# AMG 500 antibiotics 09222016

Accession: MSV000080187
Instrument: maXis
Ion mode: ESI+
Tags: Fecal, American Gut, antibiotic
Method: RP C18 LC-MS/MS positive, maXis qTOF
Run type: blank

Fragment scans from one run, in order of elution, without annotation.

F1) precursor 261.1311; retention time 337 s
Top: 261.133. Mid: 259.125. Low: 157.063.

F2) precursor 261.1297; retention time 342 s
Top: 261.128. Mid: 80.051; 189.117; 202.110; 202.902; 259.205.

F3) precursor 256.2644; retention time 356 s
Top: 256.261. Mid: 88.075; 89.083; 97.064; 214.110. Low: 208.980; 231.929; 246.976.

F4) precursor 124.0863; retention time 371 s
Top: 124.086. High: 123.093. Mid: 123.077.

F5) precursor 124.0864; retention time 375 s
Top: 124.085. Mid: 83.060. Low: 84.789.

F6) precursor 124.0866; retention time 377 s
Top: 124.088. Mid: 101.391.

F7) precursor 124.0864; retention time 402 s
Top: 124.086. Mid: 83.058; 107.420.

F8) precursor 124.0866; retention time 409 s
Top: 124.085. Mid: 83.062.

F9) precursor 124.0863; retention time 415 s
Top: 124.086. Low: 105.043.

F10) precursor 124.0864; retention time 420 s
Top: 124.087. Mid: 123.092. Low: 123.117; 124.116.

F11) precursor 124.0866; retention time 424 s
Top: 124.086. High: 123.089. Low: 124.163.

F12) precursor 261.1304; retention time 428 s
Top: 261.131. Mid: 259.240.

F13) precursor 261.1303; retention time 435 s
Top: 261.127. Mid: 132.045; 164.924; 200.119; 259.113.

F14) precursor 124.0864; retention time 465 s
Top: 124.086. Mid: 123.093.

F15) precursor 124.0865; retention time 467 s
Top: 124.086. Mid: 83.060.

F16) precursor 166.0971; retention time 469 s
Top: 124.086; 166.095. Mid: 83.062; 125.071.

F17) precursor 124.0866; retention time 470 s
Top: 124.086. Low: 83.062.

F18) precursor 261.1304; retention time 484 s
Top: 261.129. Mid: 81.070; 198.090; 216.073.

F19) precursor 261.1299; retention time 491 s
Top: 261.133. Mid: 101.059; 165.165; 242.144; 259.120. Low: 185.092; 259.254.

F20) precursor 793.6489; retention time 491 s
Top: 793.654. Low: 82.071; 93.070; 104.104; 136.118; 175.133; 178.128; 202.161; 244.166; 264.274; 272.244; 284.814; 310.306; 311.290; 312.297; 312.969; 313.266; 313.298; 357.185; 436.459; 526.831; 531.405; 573.918; 674.836; 687.932; 726.645; 786.111; 791.523.

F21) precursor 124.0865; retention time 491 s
Top: 124.088. Low: 83.060.

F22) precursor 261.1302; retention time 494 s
Top: 261.129. Mid: 203.091.

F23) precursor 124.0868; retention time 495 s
Top: 124.087. Mid: 83.060.

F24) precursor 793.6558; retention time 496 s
Top: 793.653. Low: 87.047; 117.087; 175.111; 197.075; 233.070; 237.109; 264.174; 264.835; 283.275; 311.300; 312.297; 344.135; 346.098; 358.787; 402.785; 445.720; 509.375; 656.933; 727.444; 789.696; 791.253.

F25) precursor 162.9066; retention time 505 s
Top: 162.101; 163.093.

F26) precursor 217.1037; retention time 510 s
Top: 217.105. Mid: 93.045; 176.082.

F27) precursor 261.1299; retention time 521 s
Top: 261.131. Mid: 203.099; 221.099; 226.164; 259.121. Low: 173.086; 176.113.

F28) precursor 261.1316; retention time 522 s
Top: 261.130. Mid: 175.060; 244.089; 259.115.

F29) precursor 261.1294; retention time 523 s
Top: 261.130. Mid: 185.103. Low: 198.827; 233.079.

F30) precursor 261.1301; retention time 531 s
Top: 261.130. Mid: 136.077; 244.171; 259.121. Low: 120.055.

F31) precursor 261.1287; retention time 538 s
Top: 261.131. Mid: 105.070; 188.071; 259.119.

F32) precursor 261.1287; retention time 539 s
Top: 261.131. Mid: 128.063; 174.823; 204.035. Low: 206.211.

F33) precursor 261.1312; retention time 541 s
Top: 261.128. Mid: 259.121.

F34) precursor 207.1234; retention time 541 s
Top: 165.114; 207.126. High: 83.060. Mid: 96.055; 121.087; 124.085; 148.089; 149.073; 166.102.

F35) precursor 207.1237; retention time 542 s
Top: 207.126. High: 148.088; 166.094. Mid: 125.075; 150.070; 150.187; 165.113.

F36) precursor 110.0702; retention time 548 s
Top: 110.071. Mid: 93.045.

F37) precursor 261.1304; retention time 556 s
Top: 261.131. Mid: 161.094; 245.092; 258.252. Low: 259.106.

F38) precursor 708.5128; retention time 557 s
Top: 495.265; 663.453. High: 327.077; 439.201; 496.270; 551.326; 607.390; 664.456. Mid: 251.047; 328.081; 383.138; 440.204; 552.330; 608.395; 665.459; 708.512. Low: 147.118; 307.108; 384.145; 497.272.

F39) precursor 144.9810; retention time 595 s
Top: 121.964. Mid: 144.983.

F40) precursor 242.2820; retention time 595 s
Top: 242.281. Mid: 85.104; 99.115; 121.099; 184.065.

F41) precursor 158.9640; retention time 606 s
Top: 90.978. Mid: 76.933.

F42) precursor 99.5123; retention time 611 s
Top: 88.004; 97.010. Mid: 87.003; 89.000; 98.007.

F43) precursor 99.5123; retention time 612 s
Top: 97.010. High: 88.006; 98.008. Mid: 78.999; 87.006; 88.059; 94.943; 96.010. Low: 74.936; 89.000; 90.105.

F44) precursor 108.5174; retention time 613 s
Top: 97.012; 106.014. High: 87.001; 88.006; 95.011; 96.011; 100.028. Mid: 97.998; 98.107; 105.899.

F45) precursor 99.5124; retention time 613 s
Top: 96.010; 97.009. Mid: 79.000; 87.003; 88.004. Low: 88.996; 93.002.

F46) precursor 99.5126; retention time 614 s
Top: 88.004; 97.008. High: 87.004; 96.010. Mid: 78.999; 79.997; 82.016; 89.007; 90.946; 92.946; 98.006.

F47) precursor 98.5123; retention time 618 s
Top: 87.005; 96.010. Mid: 74.950; 86.006; 89.939; 90.948; 92.873; 95.011; 97.009.

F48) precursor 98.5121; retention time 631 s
Top: 87.005; 96.010. High: 86.005. Mid: 77.005; 78.002; 86.929; 86.978; 88.954; 95.012.

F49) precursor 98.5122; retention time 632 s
Top: 87.003; 96.013. Mid: 74.954; 77.999; 90.945; 95.008. Low: 92.913.

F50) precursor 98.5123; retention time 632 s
Top: 87.004; 96.010. High: 86.006. Mid: 83.000; 84.950; 87.074; 88.953; 90.948.

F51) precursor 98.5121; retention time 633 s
Top: 87.004; 90.948; 96.010. Mid: 86.006; 91.947; 95.010; 96.093.
